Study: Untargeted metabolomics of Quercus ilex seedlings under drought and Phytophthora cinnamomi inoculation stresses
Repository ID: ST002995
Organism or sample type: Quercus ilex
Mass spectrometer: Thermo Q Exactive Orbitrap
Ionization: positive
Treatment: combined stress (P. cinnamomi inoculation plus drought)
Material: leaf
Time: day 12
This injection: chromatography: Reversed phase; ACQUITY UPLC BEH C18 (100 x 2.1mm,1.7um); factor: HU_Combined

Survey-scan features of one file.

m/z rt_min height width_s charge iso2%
300.155 0.50 2.6e6 2 - -
128.082 0.50 2.5e6 1 - -
217.129 0.50 2.3e6 2 - -
867.212 0.50 2.3e6 2 1 -
242.102 0.50 2.3e6 3 - -
189.050 0.50 2.2e6 2 - -
935.076 0.50 2.1e6 2 - -
114.091 0.50 2.1e6 2 - -
192.050 0.50 2.1e6 4 - -
172.096 0.50 2.0e6 2 - -
167.037 0.50 2.0e6 3 - -
292.050 0.50 1.8e6 5 - -
134.060 0.50 1.8e6 2 - -
154.086 0.50 1.7e6 2 - -
196.096 0.50 1.6e6 2 - -
438.160 0.50 1.6e6 2 - -
315.071 0.50 1.5e6 4 - -
172.119 0.50 1.5e6 2 - -
335.039 0.50 1.4e6 2 - -
183.068 0.50 8.4e6 6 - -
238.092 0.50 4.8e6 4 - -
103.039 0.50 4.7e6 8 - -
198.076 0.50 4.6e6 3 - -
219.097 0.50 4.5e6 4 - -
220.118 0.50 3.8e6 2 - -
171.065 0.50 3.4e6 4 - -
159.065 0.50 3.3e6 2 - -
265.091 0.50 3.1e6 4 - -
298.131 0.50 3.1e6 2 - -
263.087 0.50 2.4e6 4 - -
233.113 0.50 2.3e6 3 - -
71.049 0.50 2.1e6 7 - -
262.092 0.50 1.7e6 2 - -
465.066 0.50 1.6e6 2 - -
357.045 0.50 1.6e6 3 - -
112.047 0.51 1.0e7 5 1 -
197.048 0.51 2.6e6 4 - -
153.054 0.51 2.5e6 4 - -
129.050 0.51 2.0e6 2 - -
182.081 0.51 1.9e6 2 - -
181.053 0.51 1.6e6 4 - -
293.098 0.51 1.5e6 5 - -
158.154 0.51 1.5e6 2 - -
155.034 0.51 1.4e6 8 - -
291.084 0.51 1.2e7 2 - -
262.128 0.51 7.9e6 3 - -
289.068 0.51 3.6e6 3 - -
119.033 0.51 1.9e6 5 - -
649.217 0.51 1.8e6 4 - -
133.049 0.52 5.0e6 9 - -
158.092 0.52 2.3e6 3 - -
300.144 0.52 7.6e6 3 1 -
395.115 0.52 4.5e6 4 - -
298.149 0.52 4.4e6 3 - -
125.023 0.52 2.6e6 9 - -
379.120 0.52 2.2e6 4 - -
172.060 0.52 2.0e6 5 - -
206.066 0.52 1.9e6 5 - -
307.079 0.52 1.8e6 3 - -
245.076 0.52 1.8e6 3 - -
72.081 0.53 1.2e7 3 1 -
310.149 0.53 6.9e6 3 1 -
274.092 0.53 6.5e6 3 1 -
113.034 0.53 4.9e6 3 - -
131.010 0.53 3.0e6 4 - -
241.074 0.53 2.7e6 4 - -
250.128 0.53 1.9e6 4 - -
79.021 0.53 1.9e6 7 - -
289.139 0.53 1.8e6 2 - -
107.070 0.53 1.7e6 8 - -
228.107 0.53 1.4e6 6 - -
188.091 0.53 7.3e6 5 1 -
407.115 0.53 6.0e6 4 1 -
173.055 0.53 4.2e6 4 - -
224.091 0.53 3.0e6 4 - -
328.160 0.53 2.6e6 4 - -
160.060 0.53 2.1e6 4 - -
153.058 0.53 1.7e6 9 - -
400.181 0.53 1.7e6 3 - -
123.047 0.53 1.4e6 3 - -
143.034 0.54 3.3e6 14 - -
345.079 0.54 3.3e6 6 - -
238.128 0.54 3.2e6 6 - -
189.123 0.54 2.1e6 6 - -
211.063 0.54 1.6e6 4 - -
200.055 0.54 1.5e6 3 - -
189.073 0.54 1.9e6 3 - -
291.987 0.54 1.9e6 4 - -
340.123 0.55 3.6e6 5 - -
215.016 0.55 1.2e7 12 1 -
233.063 0.55 1.0e7 4 1 -
210.061 0.55 5.4e6 5 - -
159.062 0.56 6.2e6 3 1 -
305.084 0.56 3.2e6 6 - -
173.041 0.57 1.6e6 4 - -
157.010 0.58 1.0e7 3 1 -
89.059 0.58 8.9e6 8 1 -
103.075 0.58 1.7e6 12 - -
233.945 0.58 1.6e6 3 - -
497.092 0.60 1.5e6 9 1 -
